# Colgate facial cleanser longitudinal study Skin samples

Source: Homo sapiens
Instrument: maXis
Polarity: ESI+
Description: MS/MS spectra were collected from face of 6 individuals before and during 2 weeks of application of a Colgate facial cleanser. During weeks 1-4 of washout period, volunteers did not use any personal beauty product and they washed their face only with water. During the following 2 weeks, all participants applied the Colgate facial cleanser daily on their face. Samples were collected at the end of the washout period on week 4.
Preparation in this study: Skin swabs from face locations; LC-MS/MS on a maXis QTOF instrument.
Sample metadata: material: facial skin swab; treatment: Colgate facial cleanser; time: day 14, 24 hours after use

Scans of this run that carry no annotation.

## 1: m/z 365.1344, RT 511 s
109.068 14
149.024 9
163.146 5
169.050 9
177.125 13
243.100 9
263.279 11
347.217 6
349.299 9
363.209 12
363.259 9
365.134 100

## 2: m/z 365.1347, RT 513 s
137.098 9
191.138 6
193.084 10
261.256 4
277.140 5
363.224 14
363.270 10
365.139 100

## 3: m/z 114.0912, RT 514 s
113.058 23
114.027 12
114.091 100

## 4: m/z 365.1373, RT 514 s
123.078 9
125.092 9
149.027 8
157.097 10
177.163 8
179.133 10
187.142 7
198.121 7
227.098 13
265.145 9
322.181 7
347.335 7
363.189 8
365.134 100

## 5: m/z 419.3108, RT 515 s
127.156 9
161.061 8
187.139 6
191.171 9
201.157 5
305.170 4
322.159 6
359.282 5
363.331 6
385.271 5
419.307 100

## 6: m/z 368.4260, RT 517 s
147.120 9
175.149 7
176.159 11
185.136 8
189.170 14
201.171 8
227.242 8
233.126 8
267.139 12
268.265 8
321.168 10
324.330 15
333.250 11
368.424 100

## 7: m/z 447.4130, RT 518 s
85.099 27
134.090 30
137.128 30
151.041 25
166.099 22
195.121 100
219.207 27
291.276 23
305.284 23
427.351 31
429.409 79
431.409 29
445.244 42
445.372 23

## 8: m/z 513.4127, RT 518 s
139.075 49
142.932 60
144.941 45
163.108 50
199.131 70
209.120 93
214.213 58
217.190 51
270.290 56
469.310 47
493.389 100
495.388 49
496.456 74
511.288 61

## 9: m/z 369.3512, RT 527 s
97.100 24
111.083 14
114.091 13
147.122 13
155.110 14
161.130 18
175.151 32
181.047 12
207.212 16
213.107 12
215.175 15
351.178 12
367.346 37
369.347 100

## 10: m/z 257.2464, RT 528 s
89.057 15
109.101 7
111.083 14
135.110 8
159.140 2
173.152 3
191.167 6
201.160 5
211.085 4
257.250 100

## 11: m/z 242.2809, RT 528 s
101.061 18
121.060 13
127.078 12
163.108 21
181.116 14
183.103 12
200.196 13
229.176 15
242.282 100

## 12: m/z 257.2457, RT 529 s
81.071 14
95.087 11
101.054 10
111.113 12
128.079 7
145.097 8
149.133 13
153.129 16
167.142 13
175.147 9
239.162 15
257.244 100

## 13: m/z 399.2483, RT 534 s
97.095 25
111.115 33
125.092 27
138.134 28
149.123 32
149.139 33
155.111 22
193.197 30
211.204 100
253.100 24
273.217 32
299.146 71
335.329 32
340.346 29

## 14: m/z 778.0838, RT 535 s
101.090 10
117.090 15
124.087 9
135.122 11
214.956 9
233.172 16
234.167 9
267.154 11
449.962 18
541.961 14
561.967 9
693.991 100
694.999 12
736.023 25

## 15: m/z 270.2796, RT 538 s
90.059 6
93.067 4
101.055 15
113.057 18
137.130 11
141.077 11
159.156 14
187.104 10
199.104 10
207.136 11
228.236 9
252.171 14
270.282 100

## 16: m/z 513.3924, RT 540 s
137.141 14
142.936 24
175.147 20
189.163 34
191.176 20
201.166 13
203.177 56
204.179 17
263.204 37
270.245 13
453.371 45
455.371 19
511.335 14
513.387 100

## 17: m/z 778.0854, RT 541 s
124.074 11
165.090 11
175.133 22
203.129 21
241.114 16
261.159 10
320.224 10
561.965 20
693.990 100
694.992 22
736.036 53
737.063 14
775.539 19
778.090 65

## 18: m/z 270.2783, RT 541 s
95.086 100
105.069 69
139.069 68
155.088 48
190.099 81
205.194 60
235.206 17

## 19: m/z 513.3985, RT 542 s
110.110 13
142.937 37
161.132 18
171.145 16
177.168 24
191.176 31
201.154 18
203.179 51
261.190 21
263.198 17
453.367 24
467.302 17
489.815 17
513.398 100

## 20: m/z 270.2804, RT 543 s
149.127 23
151.110 100
182.093 69
195.140 73
205.120 89
217.193 86
225.144 76
240.230 66
242.114 100
244.242 66
252.194 80

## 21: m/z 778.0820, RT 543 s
87.044 29
99.080 9
203.128 12
233.176 16
237.111 8
295.275 11
320.958 10
441.277 8
541.969 13
561.977 13
693.992 100
694.997 14
736.043 18
778.092 20

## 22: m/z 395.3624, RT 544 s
133.098 21
145.104 30
159.110 29
188.069 19
211.164 24
222.222 16
227.041 23
251.233 18
255.219 20
261.255 16
341.219 16
377.274 48
393.247 22
395.360 100

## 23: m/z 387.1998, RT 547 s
123.079 14
179.111 23
183.175 21
201.167 31
223.059 18
225.033 11
299.055 13
329.223 21
341.178 12
369.126 12
385.306 12
385.400 15
387.201 100

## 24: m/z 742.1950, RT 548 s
90.064 22
117.089 24
167.063 23
239.089 25
241.088 21
281.056 37
299.064 100
300.058 36
359.044 24
397.370 21
429.086 49
503.099 40
504.114 50
505.107 19

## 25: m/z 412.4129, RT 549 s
95.088 30
97.099 32
109.104 36
115.075 26
125.134 55
143.106 27
225.223 28
229.211 35
233.145 25
239.241 26
383.356 31
395.386 90
410.386 31
412.409 100

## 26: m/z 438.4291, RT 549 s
121.105 16
122.068 11
125.096 15
171.137 15
179.072 18
187.145 13
189.152 11
203.127 14
251.234 18
257.221 15
269.251 17
379.318 18
393.336 20
438.430 100

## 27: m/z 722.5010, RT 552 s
327.081 17
383.141 40
439.203 53
440.217 10
495.268 64
496.270 14
551.336 57
552.331 17
607.391 39
608.395 8
609.407 8
663.455 100
664.459 42
665.464 12

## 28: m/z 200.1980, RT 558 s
127.103 100

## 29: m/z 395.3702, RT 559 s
123.111 16
159.115 25
163.108 17
169.122 26
209.146 23
215.182 13
239.159 22
241.203 22
247.247 31
269.250 13
377.269 15
393.232 18
393.363 13
395.370 100

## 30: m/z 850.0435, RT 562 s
115.073 5
115.111 14
117.090 14
173.155 23
175.134 16
233.178 14
291.217 6
319.939 5
543.965 6
563.974 6
675.986 9
808.002 100
809.005 21
850.049 49

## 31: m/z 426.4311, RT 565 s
95.088 14
135.116 11
209.190 7
253.142 7
305.320 10
324.335 11
347.375 8
350.335 9
367.279 7
391.345 8
399.212 8
408.433 10
424.490 8
426.425 100

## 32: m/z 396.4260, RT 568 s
87.047 70
117.088 91
186.145 89
190.178 62
211.172 15
259.198 100
279.196 14
284.146 46
284.297 58
377.319 60

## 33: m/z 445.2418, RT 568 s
99.114 24
101.061 26
132.090 24
188.075 16
189.136 32
190.152 27
331.008 19
393.312 17
407.422 16
430.103 23
443.303 19
443.330 33
443.365 31
445.238 100

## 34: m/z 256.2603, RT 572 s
123.079 100
163.147 56
165.127 27
167.141 69
193.113 92
210.112 78
213.015 84

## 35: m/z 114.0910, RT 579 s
113.073 11
113.975 14
114.091 100
114.204 4
114.274 4

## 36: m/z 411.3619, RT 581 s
167.094 17
171.140 17
185.070 15
191.179 13
253.110 17
261.138 16
279.189 13
297.202 12
297.259 14
352.222 16
373.331 13
409.154 12
409.377 10
411.366 100

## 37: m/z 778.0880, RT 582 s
115.114 8
153.116 9
267.935 10
317.940 15
340.914 10
449.942 10
469.970 10
541.954 14
561.949 8
693.993 100
694.989 17
736.033 29
737.020 8
778.082 54

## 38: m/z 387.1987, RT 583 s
169.087 65
171.101 86
245.131 79
247.245 89
277.208 55
291.193 77
327.271 89
339.339 55
341.208 62
369.158 67
385.318 100

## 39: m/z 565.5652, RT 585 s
279.286 11
281.294 24
281.313 23
282.280 74
300.309 14
309.329 29
310.314 68
311.312 10
312.335 13
327.336 29
328.338 10
550.508 20
563.510 14
565.572 100

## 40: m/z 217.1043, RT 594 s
175.058 34
217.105 100

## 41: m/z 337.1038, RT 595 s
164.871 9
168.995 8
179.104 14
198.186 9
251.886 11
265.074 7
291.200 8
313.900 9
320.193 6
321.313 5
333.727 3
334.235 3
335.202 7
337.106 100

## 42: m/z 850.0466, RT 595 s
227.925 9
236.955 7
251.953 6
254.968 8
471.940 6
523.951 6
583.928 6
589.471 12
655.965 8
675.967 15
695.967 12
807.989 100
808.992 27
850.038 39

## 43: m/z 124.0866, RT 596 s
105.953 2
124.086 100

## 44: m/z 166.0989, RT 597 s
124.087 100
125.087 70
152.958 26

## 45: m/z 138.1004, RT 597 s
92.061 16
138.103 100

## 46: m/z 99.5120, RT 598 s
76.933 60
88.005 57
97.010 88
98.004 100

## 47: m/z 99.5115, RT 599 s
87.003 100
88.005 77
88.997 37
94.943 59

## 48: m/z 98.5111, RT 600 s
86.008 24
87.004 100
88.004 20
90.942 15
92.945 23
95.009 24
96.008 61
97.010 19
